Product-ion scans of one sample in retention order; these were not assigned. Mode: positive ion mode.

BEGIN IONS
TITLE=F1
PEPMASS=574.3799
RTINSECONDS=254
574.3797 999
455.1788 309
121.1087 282
147.1022 276
360.1563 201
356.1872 198
367.1084 198
295.1913 189
363.2583 189
437.1994 183
163.0728 180
133.0794 171
248.1736 168
215.1252 165
566.6671 165
103.0737 153
271.2171 153
502.1711 150
END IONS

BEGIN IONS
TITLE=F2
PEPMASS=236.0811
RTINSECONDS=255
236.0797 999
159.0702 249
187.0732 214
179.1091 204
167.0133 191
155.0704 188
159.0339 169
163.0804 169
142.9971 166
181.0618 166
163.0449 160
201.1516 153
175.1170 144
174.0820 140
181.1608 134
185.0098 128
125.0741 115
185.0450 115
END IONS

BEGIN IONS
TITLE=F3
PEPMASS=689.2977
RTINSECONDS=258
689.2966 999
449.2730 211
235.1126 192
655.8499 186
282.8799 180
387.1459 177
434.2075 177
239.1749 168
673.3401 168
123.0767 162
686.7196 159
227.0596 156
551.1677 156
390.2696 153
204.1030 144
399.1198 144
376.2291 137
257.8967 134
END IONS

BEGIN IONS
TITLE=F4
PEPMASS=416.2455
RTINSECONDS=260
122.0253 999
416.2469 902
179.1429 592
161.1311 525
277.2145 388
295.2252 353
195.1379 286
95.0862 271
241.1960 250
135.1165 239
99.0809 228
159.1152 196
143.0874 155
370.2366 149
352.2252 144
105.0652 140
180.1695 131
381.2275 131
END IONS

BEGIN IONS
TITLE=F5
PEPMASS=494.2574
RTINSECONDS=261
162.0241 999
494.2635 967
179.0455 858
149.1182 716
155.0673 716
477.2392 700
131.0885 598
144.0998 598
209.1320 574
478.2308 574
181.1019 535
201.0294 535
145.0966 519
334.1887 511
121.1021 503
259.1753 488
456.6984 472
283.2296 456
END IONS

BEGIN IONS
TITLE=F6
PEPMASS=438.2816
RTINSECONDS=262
438.2849 999
181.1018 286
131.0859 264
259.1731 257
210.8170 244
153.0963 241
179.1026 241
391.2243 231
157.0890 228
130.0876 202
371.1642 202
147.0788 199
221.1534 199
122.0270 192
129.0829 192
167.1083 192
242.1631 192
139.0734 182
END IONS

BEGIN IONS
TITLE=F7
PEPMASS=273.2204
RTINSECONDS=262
255.2070 999
89.0639 798
91.0598 678
273.2177 669
135.1264 651
171.1177 578
179.1143 541
257.2458 513
211.1288 504
203.1753 495
199.1491 467
119.0978 458
145.1085 440
256.2233 422
177.1218 358
215.1833 358
140.8797 137
END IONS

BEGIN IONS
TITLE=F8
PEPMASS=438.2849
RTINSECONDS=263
438.2827 999
299.2075 410
149.0987 282
396.2615 274
239.0888 258
169.1006 254
435.2809 250
122.0270 246
151.1104 246
159.1171 246
321.1877 237
121.0364 233
177.0874 233
240.1873 229
287.1284 225
259.1688 221
221.1506 217
163.1083 209
END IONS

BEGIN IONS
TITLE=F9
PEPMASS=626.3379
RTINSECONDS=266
626.3345 999
217.1044 283
173.0835 249
609.2986 232
219.1115 207
477.2439 173
183.0950 159
261.1359 145
303.1438 145
443.3138 145
352.2213 138
191.1160 131
242.0147 129
265.1069 129
587.3998 129
109.0698 127
90.9802 120
624.4027 120
END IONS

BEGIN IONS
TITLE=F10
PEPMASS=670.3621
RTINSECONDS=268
670.3582 999
477.2337 427
155.0664 323
261.1427 303
653.3477 256
433.2262 215
653.4846 212
305.1635 202
101.0613 195
331.0091 195
288.0960 182
435.2933 182
217.1039 175
609.3271 175
292.0674 172
434.2060 168
338.0736 165
135.0034 161
END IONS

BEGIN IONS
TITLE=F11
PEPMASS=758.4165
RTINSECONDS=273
758.4117 999
389.1815 317
155.0699 235
215.0989 225
756.0834 211
477.2332 208
560.5507 200
120.1284 195
133.0877 184
531.9152 181
756.2398 181
173.0789 179
446.8032 179
679.4150 179
133.1070 176
624.2043 176
161.1467 168
358.9688 165
END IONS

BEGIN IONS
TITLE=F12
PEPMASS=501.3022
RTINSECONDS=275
162.0217 999
501.2966 890
180.0454 794
189.1644 737
339.2672 711
464.2845 711
305.2451 628
179.0509 602
465.2940 570
175.1538 563
499.2832 532
95.0832 474
483.3531 474
96.0900 468
140.0622 448
126.0274 442
347.1213 442
138.1397 423
END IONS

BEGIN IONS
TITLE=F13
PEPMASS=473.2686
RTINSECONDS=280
473.2639 999
277.2169 386
100.0868 338
259.2103 302
135.0820 293
102.0007 289
259.7835 289
345.2607 284
390.2184 284
157.0999 262
471.7266 262
97.0276 258
151.0713 253
181.0403 253
254.1877 253
454.8646 253
263.1103 249
222.1113 244
END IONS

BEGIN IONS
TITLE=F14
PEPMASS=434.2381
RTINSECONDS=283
417.2114 999
217.1080 435
418.2145 249
155.0705 235
227.1299 215
419.2176 180
431.0936 160
434.2444 156
272.7971 118
218.1033 111
144.1043 109
183.0975 107
164.0973 106
252.9910 106
331.2115 106
111.0405 102
228.1301 100
343.2210 95
END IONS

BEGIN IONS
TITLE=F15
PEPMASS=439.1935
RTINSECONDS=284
439.1925 999
352.8557 234
142.9393 166
133.0909 108
171.1281 98
396.2417 94
239.1625 92
395.0120 92
423.3324 91
311.0934 70
341.2206 70
397.9014 67
227.8930 61
423.1688 61
437.2406 60
322.1254 58
349.0534 58
115.0733 55
END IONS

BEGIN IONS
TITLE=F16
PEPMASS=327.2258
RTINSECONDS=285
130.0486 999
97.1011 578
273.2012 561
309.2116 553
257.1852 471
271.1874 446
325.2727 438
295.2217 429
163.1463 421
285.2720 413
135.0081 396
327.2286 371
282.2115 363
325.1867 363
109.1030 347
147.0770 347
319.0786 330
275.1992 297
END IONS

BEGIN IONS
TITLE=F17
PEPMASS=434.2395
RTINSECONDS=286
417.2088 999
217.1034 891
230.1463 630
229.1431 621
143.1040 603
227.1297 594
377.2515 576
149.0308 522
219.1380 522
381.2156 522
368.2936 477
412.9507 468
418.3057 459
417.2926 432
163.1133 414
297.0930 387
346.8953 378
371.1910 369
END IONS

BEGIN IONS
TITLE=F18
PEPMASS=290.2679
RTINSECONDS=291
290.2654 999
87.0418 447
107.0714 373
147.0691 337
125.0384 326
158.9335 294
249.9913 294
136.0471 279
189.8347 273
236.2019 273
254.3049 273
276.0209 273
145.0582 268
231.0518 242
250.9400 237
273.1649 231
136.0796 226
228.2262 221
END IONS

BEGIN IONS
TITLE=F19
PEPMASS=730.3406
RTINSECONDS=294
433.2088 999
226.9607 468
169.0515 399
219.0704 399
386.9385 393
343.2653 370
715.3133 347
489.3835 341
261.1374 323
173.0794 318
217.1028 312
605.2928 312
712.3073 300
218.1116 289
711.3738 289
189.0878 283
282.1180 283
447.1434 277
END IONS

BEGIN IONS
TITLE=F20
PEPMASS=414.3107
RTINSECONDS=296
159.1191 999
412.3022 851
379.1690 814
375.0962 777
85.0265 765
300.9809 727
408.2580 666
139.1109 654
310.1790 654
191.1820 641
242.9278 641
279.1973 629
363.2258 617
211.1490 592
161.1390 530
265.1133 530
412.2078 506
373.2159 493
END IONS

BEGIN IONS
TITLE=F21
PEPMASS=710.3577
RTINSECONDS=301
710.3677 999
173.0812 609
693.3393 603
694.3219 505
111.0448 487
155.0704 420
693.3088 396
588.5230 372
575.8032 353
689.8801 347
217.1064 323
157.0845 317
328.9436 317
193.1468 311
494.2684 311
375.2388 305
596.6624 305
221.0787 299
END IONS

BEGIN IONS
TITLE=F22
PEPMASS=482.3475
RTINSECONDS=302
482.3466 999
147.1169 216
348.1886 168
285.2116 140
242.1631 136
99.0826 131
165.1252 131
145.0486 124
145.1037 117
95.0812 115
243.0301 113
169.1084 110
261.2177 110
261.1470 106
379.1264 106
376.7651 101
205.1180 99
389.8376 99
END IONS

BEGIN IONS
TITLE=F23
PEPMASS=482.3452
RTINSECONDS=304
482.3487 999
279.2537 537
146.1063 404
145.0558 399
155.0851 393
327.1180 341
229.1972 335
279.2304 335
462.2501 335
305.1822 312
195.0993 300
335.2140 289
196.8581 283
223.1346 266
467.2340 266
303.2267 254
389.2293 237
433.2053 237
END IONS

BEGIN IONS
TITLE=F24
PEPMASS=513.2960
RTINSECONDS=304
513.2948 999
191.1517 666
175.1457 611
268.1645 611
145.0630 583
305.2134 564
396.2811 555
493.3227 555
153.0864 546
234.9936 537
419.1340 518
184.0699 509
197.1595 481
466.2720 462
111.0426 453
280.1014 453
200.0646 444
329.2355 444
END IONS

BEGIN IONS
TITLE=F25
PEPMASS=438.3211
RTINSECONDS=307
438.3233 999
436.3069 109
179.1391 105
77.9366 91
193.1524 86
184.0728 84
165.1329 81
94.9844 75
131.0873 75
161.1280 73
153.1272 72
187.0270 70
210.9355 70
93.0741 69
147.1150 69
223.1258 69
277.2048 68
140.0811 67
END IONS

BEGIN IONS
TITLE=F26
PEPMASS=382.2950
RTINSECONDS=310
382.2950 999
359.2737 481
123.1120 406
299.1833 398
307.9737 346
365.2327 338
264.9094 315
255.0600 300
335.0612 270
342.8970 225
280.9239 218
294.9076 143
324.3985 120
378.6930 90
194.8190 45
END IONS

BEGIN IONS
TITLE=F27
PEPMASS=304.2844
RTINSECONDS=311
304.2878 999
286.2096 323
285.1781 246
191.1766 209
250.2573 201
257.2669 197
269.2693 197
90.0497 192
116.0136 192
226.2516 188
263.2007 188
99.0827 180
247.0443 176
150.9297 172
256.2712 160
268.2656 160
298.9600 147
285.2788 139
END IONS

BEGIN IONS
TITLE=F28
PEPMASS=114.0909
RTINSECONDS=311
114.0941 999
88.7471 18
106.5743 18
END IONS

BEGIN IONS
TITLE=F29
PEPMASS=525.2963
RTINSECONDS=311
525.2997 999
294.8804 631
89.0583 608
234.1079 541
141.0426 496
187.1466 466
238.1124 458
108.0859 421
137.1322 421
311.2338 421
369.1678 421
259.2232 406
326.2272 406
501.0578 406
162.0189 390
320.2018 390
381.2623 390
464.9083 390
END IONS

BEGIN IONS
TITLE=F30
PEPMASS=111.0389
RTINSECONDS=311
97.0276 999
99.0134 954
99.9115 313
100.0328 253
79.0126 164
END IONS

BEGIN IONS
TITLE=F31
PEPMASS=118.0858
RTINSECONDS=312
118.0853 999
76.6920 24
END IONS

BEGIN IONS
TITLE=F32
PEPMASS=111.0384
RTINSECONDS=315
102.0329 999
91.0295 728
88.0233 652
79.0167 593
97.0296 559
74.9283 508
100.9255 279
99.8659 212
87.0029 59
END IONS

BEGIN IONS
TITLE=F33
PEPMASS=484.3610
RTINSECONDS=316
484.3626 999
333.0122 406
297.1137 384
278.1720 367
159.1217 344
368.9579 327
465.2985 305
128.0821 288
451.2894 282
127.0784 277
223.1318 260
313.2044 260
213.1499 254
259.1273 243
396.8634 243
443.1633 243
133.0978 237
414.8760 237
END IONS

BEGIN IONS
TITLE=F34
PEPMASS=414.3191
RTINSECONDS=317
414.3218 999
158.9712 143
145.0480 139
345.1242 128
135.1190 120
228.1783 120
336.0263 118
207.9263 116
182.0421 113
208.1442 111
299.1973 109
393.1968 109
151.1496 107
261.2628 105
332.9724 98
337.2336 90
361.2926 90
137.1299 88
END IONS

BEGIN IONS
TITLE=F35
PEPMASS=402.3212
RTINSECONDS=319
402.3224 999
85.0277 212
145.0519 146
400.2943 130
111.0825 115
86.0285 110
367.3749 110
344.9875 106
266.9323 104
185.1585 99
331.1355 97
91.0561 94
209.1118 84
326.2416 82
95.0832 80
336.1939 78
205.2000 77
272.0918 77
END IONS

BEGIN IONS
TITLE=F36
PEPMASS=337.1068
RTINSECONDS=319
337.1025 999
93.0300 215
165.1278 183
286.1256 161
335.2178 133
95.0852 121
186.1038 113
321.3090 104
321.1700 96
319.2953 82
137.1345 56
145.9935 17
END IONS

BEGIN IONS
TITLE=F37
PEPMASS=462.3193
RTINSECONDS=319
462.3200 999
342.1393 281
403.2415 272
245.1389 254
205.1921 245
291.1577 245
235.0883 232
347.1954 232
329.2321 223
331.2552 213
337.1971 213
429.3581 209
409.2750 204
418.0199 195
163.1109 191
198.8940 191
364.2192 191
315.1493 186
END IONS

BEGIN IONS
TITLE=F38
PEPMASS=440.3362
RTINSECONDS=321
440.3379 999
119.0848 149
438.3156 135
420.9186 106
85.0253 105
149.0550 94
181.1526 94
117.0931 85
123.1164 85
163.1108 85
261.2177 85
99.0808 84
250.9369 84
273.0074 84
280.2247 83
233.2296 80
324.1873 78
171.0970 77
END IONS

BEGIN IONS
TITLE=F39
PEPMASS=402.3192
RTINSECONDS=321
402.3203 999
145.0494 281
171.1385 138
341.1949 138
322.6679 136
85.0295 134
162.1196 131
227.0625 127
347.2397 125
207.1730 120
224.2109 118
86.0322 113
325.2342 113
147.0016 99
231.0821 99
250.2415 99
400.2961 99
367.0510 88
END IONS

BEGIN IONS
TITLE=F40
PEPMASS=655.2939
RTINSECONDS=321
655.2925 999
437.1843 279
652.3925 227
432.2502 207
173.0632 200
549.5027 200
313.8167 194
336.9524 191
341.1949 191
303.2337 187
90.9783 177
563.8781 174
616.2828 171
239.1656 168
413.9289 168
483.0846 168
143.1040 164
367.2376 164
END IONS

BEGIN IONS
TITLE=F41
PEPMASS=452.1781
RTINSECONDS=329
217.1018 999
291.0720 740
155.0689 654
174.0951 575
181.0591 496
128.0056 474
444.7005 474
184.0728 467
452.1776 467
129.0514 439
211.1116 431
300.1023 431
350.8498 424
130.9780 410
433.1850 402
253.0861 388
257.1885 374
251.1166 359
END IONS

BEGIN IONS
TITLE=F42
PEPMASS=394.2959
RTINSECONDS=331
394.2929 999
377.2709 641
297.8302 631
129.0942 599
333.2117 599
132.0198 558
377.9971 536
191.1765 515
195.1217 515
107.9661 484
311.1216 473
390.8706 463
235.1279 442
144.1021 400
392.1962 400
298.3485 379
361.2509 337
378.3218 315
END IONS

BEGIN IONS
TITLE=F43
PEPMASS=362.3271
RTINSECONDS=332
362.3311 999
344.3159 785
344.0135 528
135.1190 485
90.1120 478
125.1029 464
183.1730 385
327.3196 378
143.0874 364
343.2396 364
297.0623 350
152.1361 342
248.8096 342
326.3083 342
162.8824 335
236.2051 328
327.1937 321
151.0983 314
END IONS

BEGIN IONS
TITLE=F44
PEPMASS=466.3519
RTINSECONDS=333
466.3516 999
101.0573 406
369.1908 384
157.0471 346
391.0908 329
447.2234 324
419.8386 307
162.9154 302
406.2242 302
337.1021 291
263.1555 285
389.2727 280
449.2814 274
133.0978 269
285.0505 258
403.8159 258
254.7872 252
173.1312 247
END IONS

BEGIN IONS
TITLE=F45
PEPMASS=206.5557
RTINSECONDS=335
105.0330 999
105.0489 427
106.0332 381
101.0614 345
195.0487 281
204.0547 272
150.9773 241
162.0008 241
178.0703 241
197.0134 204
198.0147 191
179.0053 186
186.0225 173
101.1053 154
94.0336 27
END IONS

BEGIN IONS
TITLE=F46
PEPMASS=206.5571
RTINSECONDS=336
105.0325 999
195.0498 353
189.1016 343
204.0604 229
179.0000 204
197.0173 194
105.0855 144
203.0309 114
153.9979 30
END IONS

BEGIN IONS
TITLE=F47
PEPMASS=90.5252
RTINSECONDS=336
79.0161 999
88.0258 539
88.5282 469
END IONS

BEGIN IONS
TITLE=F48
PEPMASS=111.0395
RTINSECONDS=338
96.0120 999
97.0491 922
79.0143 819
97.0119 756
97.0315 717
93.0549 551
98.0859 474
100.1163 333
END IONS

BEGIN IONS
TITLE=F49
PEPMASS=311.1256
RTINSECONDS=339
311.1227 999
142.9399 620
101.0633 555
231.1183 431
292.1420 431
161.1289 424
211.1490 424
309.1574 372
125.0939 346
95.0812 340
175.1326 340
229.2093 274
208.0838 268
291.2050 268
293.2178 255
271.1644 235
275.2057 235
111.0489 189
END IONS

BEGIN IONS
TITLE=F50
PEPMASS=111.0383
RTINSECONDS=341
88.0239 999
100.0328 944
99.0075 794
79.0178 588
END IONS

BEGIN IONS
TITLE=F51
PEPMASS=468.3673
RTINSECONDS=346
468.3664 999
307.2747 188
329.2285 166
257.2331 154
359.1796 144
258.2256 142
175.1485 133
238.0295 133
144.1045 131
308.2634 115
351.1364 109
185.1477 107
93.0760 105
105.0671 105
99.0807 99
339.7424 99
409.2910 93
421.3388 91
END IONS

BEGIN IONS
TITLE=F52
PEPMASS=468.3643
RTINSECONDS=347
143.1064 999
173.1495 943
99.0807 888
328.2445 874
123.1164 819
466.7874 819
127.1120 791
435.0777 735
185.8218 721
359.1193 707
248.8660 694
307.2520 694
453.3185 694
169.1239 638
251.1866 638
410.8166 638
175.1484 610
337.1021 610
END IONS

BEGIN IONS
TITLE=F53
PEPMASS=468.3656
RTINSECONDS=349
468.3660 999
125.1295 464
175.1431 457
264.1786 457
359.7222 443
354.9798 422
409.2949 422
326.2773 394
288.9265 387
80.9432 373
268.8583 366
294.2286 366
389.0020 366
396.3089 359
99.0840 345
143.1254 345
219.1674 345
466.3365 338
END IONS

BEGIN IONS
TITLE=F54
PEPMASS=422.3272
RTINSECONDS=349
422.3250 999
320.2901 457
103.0757 306
137.0949 254
167.1442 250
109.1030 240
85.0302 236
262.9201 226
291.0083 226
361.1828 226
166.1280 212
293.1691 198
294.1979 193
250.9274 184
356.9113 184
386.2818 184
320.3617 174
310.9461 165
END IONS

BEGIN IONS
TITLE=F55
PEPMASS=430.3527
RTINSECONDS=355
430.3497 999
415.2272 619
375.1661 480
240.9740 472
370.1544 472
217.2004 457
306.1489 434
407.0746 395
125.1320 380
275.9290 380
320.9175 380
406.2448 364
241.1838 356
161.1342 341
385.1385 333
399.2633 333
415.1783 333
315.1461 325
END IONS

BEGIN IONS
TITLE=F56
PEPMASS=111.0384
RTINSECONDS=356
79.0161 999
89.0283 908
97.0257 833
99.0135 726
86.9993 303
END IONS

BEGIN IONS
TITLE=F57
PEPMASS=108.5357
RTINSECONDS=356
98.5120 999
97.5145 518
93.2776 372
100.2298 136
97.8420 54
END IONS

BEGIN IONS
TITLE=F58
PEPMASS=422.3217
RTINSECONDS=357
422.3258 999
361.2321 690
131.0918 481
356.1646 424
214.9298 410
395.2295 388
99.0787 381
318.2625 374
140.0693 359
343.1219 331
357.1482 331
95.0871 323
419.9446 323
83.0837 316
406.1562 309
323.1825 302
361.2661 302
405.1695 288
END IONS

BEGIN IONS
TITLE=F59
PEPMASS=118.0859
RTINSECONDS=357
118.0866 999
114.3601 139
END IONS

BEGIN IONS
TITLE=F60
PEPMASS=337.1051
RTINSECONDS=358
337.1013 999
294.8770 307
175.1564 292
309.0178 213
229.8901 203
335.2142 193
END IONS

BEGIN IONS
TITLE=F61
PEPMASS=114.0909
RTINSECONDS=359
114.0907 999
96.6715 90
END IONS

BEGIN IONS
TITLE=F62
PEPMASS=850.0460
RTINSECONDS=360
807.9886 999
357.1405 625
647.5930 601
154.9912 495
675.9913 479
850.0375 479
584.5607 471
341.2243 455
290.1071 447
815.3663 439
356.1457 430
665.3582 430
219.0586 422
287.9475 390
245.9332 382
316.1523 382
514.4462 382
541.0499 374
END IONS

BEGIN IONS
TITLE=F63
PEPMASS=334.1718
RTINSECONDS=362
253.2146 999
254.2159 440
149.0575 352
195.2022 210
81.8993 157
129.0581 147
195.1383 142
241.1434 132
179.1436 130
131.0690 122
332.2037 122
222.0788 120
134.0259 115
150.0594 112
163.0068 102
316.1382 100
223.8330 97
178.0809 95
END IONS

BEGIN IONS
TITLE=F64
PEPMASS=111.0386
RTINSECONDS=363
88.0259 999
87.0018 812
79.0179 737
99.0134 612
97.0256 587
86.9491 487
END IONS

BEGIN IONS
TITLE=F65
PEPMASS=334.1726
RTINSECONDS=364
253.2147 999
149.0554 732
332.6530 474
186.9236 448
316.8701 431
256.0547 405
254.2145 396
319.2845 344
END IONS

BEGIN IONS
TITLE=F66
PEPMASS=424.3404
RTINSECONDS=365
424.3394 999
85.0275 267
270.2488 173
263.2329 159
365.2746 159
339.2150 145
163.1134 140
325.2369 129
339.1527 129
422.3172 129
97.0961 126
167.1417 119
149.1351 117
244.1657 117
334.6757 117
109.0994 115
385.9734 115
405.1534 110
END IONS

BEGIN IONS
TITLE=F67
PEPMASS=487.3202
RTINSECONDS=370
487.3214 999
162.0225 579
324.2734 383
211.1694 295
452.2799 295
95.0871 237
388.1989 233
161.1341 230
273.2572 230
149.1619 226
394.2686 226
368.2823 222
476.2929 219
163.0423 215
333.2699 215
379.3434 215
401.1758 208
249.2552 204
END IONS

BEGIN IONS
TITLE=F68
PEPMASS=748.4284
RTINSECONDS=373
377.1975 999
297.2422 881
399.1711 692
298.1942 606
140.0693 496
478.1386 480
378.2061 448
483.3078 440
667.4009 433
469.1616 417
748.4231 409
198.1434 401
462.8919 393
652.4742 378
680.3066 378
267.1598 370
289.1735 370
293.1523 370
END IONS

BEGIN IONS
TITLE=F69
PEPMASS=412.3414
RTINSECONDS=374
412.3411 999
331.2123 758
393.1619 377
269.2455 313
261.1733 270
115.0755 244
223.1347 212
297.2062 212
317.1534 205
332.2146 201
233.1295 198
407.3950 194
232.9444 190
277.1882 187
410.2407 183
371.3405 176
396.2022 176
233.2297 172
END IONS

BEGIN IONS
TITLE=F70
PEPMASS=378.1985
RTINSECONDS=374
297.2400 999
80.9468 370
86.9955 370
175.9545 355
217.0098 254
178.1446 249
275.1927 249
233.2206 218
264.2628 218
341.2354 218
248.1453 213
174.9381 208
293.1624 208
298.2558 172
264.9419 152
298.2867 142
364.3027 142
347.3176 122
END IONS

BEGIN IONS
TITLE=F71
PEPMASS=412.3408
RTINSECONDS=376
412.3421 999
324.0121 338
277.2114 333
368.9999 298
241.1404 293
269.2429 273
343.2176 268
248.8756 263
319.2883 259
410.3444 259
388.8846 249
215.0376 239
231.1941 229
397.3031 229
113.0713 214
283.1909 194
270.2489 189
373.1048 174
END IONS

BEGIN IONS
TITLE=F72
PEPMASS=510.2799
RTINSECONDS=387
429.3178 999
430.3216 322
498.4889 201
178.1020 82
429.0860 81
301.0947 72
193.1550 71
294.7300 71
353.7299 71
213.1149 70
252.1665 70
219.9597 68
472.7028 67
383.3298 63
261.1920 62
507.4952 62
408.3423 58
333.1644 57
END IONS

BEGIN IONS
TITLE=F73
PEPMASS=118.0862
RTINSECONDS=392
118.0876 999
115.2825 26
END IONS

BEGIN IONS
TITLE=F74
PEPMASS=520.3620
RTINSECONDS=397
514.6808 999
166.0897 964
516.6761 796
516.3372 734
219.1263 690
199.1267 672
102.0667 645
177.1117 637
243.1541 637
346.0998 637
133.0859 619
229.1462 619
144.0783 610
339.9843 610
120.9862 601
495.9713 592
228.9055 575
169.1963 566
END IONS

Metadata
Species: Homo sapiens
MS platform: maXis
Clinical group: healthy
Time: week 8
Method: C18 positive ESI, maXis Q-TOF
Material: skin swab, Armpit
Treatment: personal products resumed
Study: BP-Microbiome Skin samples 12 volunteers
